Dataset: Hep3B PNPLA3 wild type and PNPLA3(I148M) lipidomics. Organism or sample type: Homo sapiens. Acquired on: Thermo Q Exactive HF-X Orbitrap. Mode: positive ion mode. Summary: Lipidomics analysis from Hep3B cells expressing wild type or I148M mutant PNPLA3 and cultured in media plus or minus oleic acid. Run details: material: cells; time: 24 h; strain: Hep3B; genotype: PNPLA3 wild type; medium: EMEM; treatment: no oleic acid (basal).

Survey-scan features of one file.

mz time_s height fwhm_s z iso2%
1222.104 1163 6.7e5 5 - -
1608.413 1163 6.5e5 4 - -
785.662 1164 6.0e6 7 1 17
856.738 1164 5.6e6 11 1 -
836.732 1164 2.0e6 6 1 -
801.636 1164 1.9e6 6 1 17
573.487 1164 1.6e6 19 1 -
495.441 1164 1.4e6 6 1 -
509.456 1164 1.3e6 5 1 -
507.440 1164 1.2e6 7 - -
936.795 1164 1.0e6 8 1 -
726.691 1164 7.9e5 21 - -
218.211 1164 7.7e5 26 - -
781.667 1164 5.5e5 4 - -
256.263 1164 5.1e5 45 - -
1634.426 1164 4.8e5 4 - -
915.683 1165 4.3e6 7 1 -
889.668 1165 4.3e6 5 1 -
950.779 1165 3.2e6 6 1 -
924.765 1165 2.8e6 5 1 -
523.472 1165 2.5e6 7 1 -
911.773 1165 1.1e6 8 1 -
563.503 1165 1.1e6 5 - -
623.502 1165 8.3e5 6 - -
775.620 1165 7.3e5 4 - -
743.641 1165 5.3e5 20 - -
852.713 1165 5.1e5 4 - -
400.321 1165 4.7e5 37 - -
759.643 1165 1.8e6 4 - -
481.425 1165 1.0e6 6 - -
688.633 1165 5.0e5 49 - -
778.764 1166 1.2e6 5 1 -
419.315 1166 1.2e6 123 - -
519.440 1166 1.1e6 5 - -
804.780 1166 1.0e6 6 1 -
848.731 1166 8.0e5 4 - -
211.133 1166 6.1e5 28 - -
797.661 1167 4.2e6 5 - -
551.503 1167 1.4e6 5 1 -
813.637 1167 1.1e6 5 - -
338.341 1167 1.0e6 108 - -
217.104 1167 8.2e5 26 - -
533.456 1167 5.6e5 8 - -
1006.861 1167 4.8e5 28 - -
205.075 1168 4.8e5 61 - -
908.769 1169 4.4e6 8 1 36
1485.052 1169 1.0e6 9 1 62
760.689 1169 6.0e5 9 - -
369.351 1170 2.2e6 10 1 -
1565.412 1170 2.1e6 5 1 76
996.800 1170 2.0e6 5 1 -
941.699 1170 1.7e6 5 1 47
952.744 1170 1.1e6 10 1 -
1548.385 1170 1.1e6 5 1 63
976.796 1170 8.0e5 6 1 -
853.668 1170 7.0e5 15 1 -
682.615 1170 6.1e5 5 - -
913.726 1170 6.1e5 7 1 -
856.739 1171 4.7e6 5 - -
925.725 1171 4.6e6 6 1 -
887.710 1171 1.2e6 6 1 -
931.915 1171 9.4e5 5 1 -
1368.989 1171 9.0e5 11 1 36
861.694 1171 6.6e5 4 1 -
888.764 1171 6.3e5 14 1 -
886.772 1171 5.8e5 5 - -
962.815 1171 4.7e5 5 - -
859.756 1172 5.8e6 22 - -
1422.024 1172 5.5e6 12 1 15
1395.006 1172 3.6e6 11 1 32
837.694 1172 2.9e6 10 1 16
968.918 1172 2.3e6 5 1 30
951.884 1172 2.1e6 5 1 30
969.836 1172 1.4e6 14 - -
1403.994 1172 1.2e6 9 1 -
863.709 1172 1.2e6 11 1 -
516.514 1172 6.8e5 5 - -
1377.979 1172 6.7e5 10 1 -
1001.904 1172 4.9e5 12 - -
970.786 1173 1.8e6 5 1 -
951.740 1173 1.6e6 10 - -
951.802 1173 5.9e5 7 - -
967.714 1173 5.6e5 10 - -
1425.975 1173 6.5e5 12 1 -
838.747 1173 5.6e5 5 - -
973.803 1174 3.7e6 14 - -
1451.988 1174 1.1e6 8 1 -
1250.136 1174 9.7e5 5 1 -
234.097 1174 8.1e5 24 - -
814.686 1174 5.2e5 27 - -
409.383 1174 5.1e5 5 - -
1421.021 1175 6.5e6 12 - -
901.724 1175 5.8e6 7 1 29
926.780 1175 3.0e6 6 1 19
1430.009 1175 1.5e6 12 1 55
1456.022 1175 1.1e6 8 1 57
1267.158 1175 1.0e6 4 1 -
970.838 1175 8.4e5 16 - -
739.702 1175 5.4e5 19 - -
1405.998 1175 5.2e5 9 - -
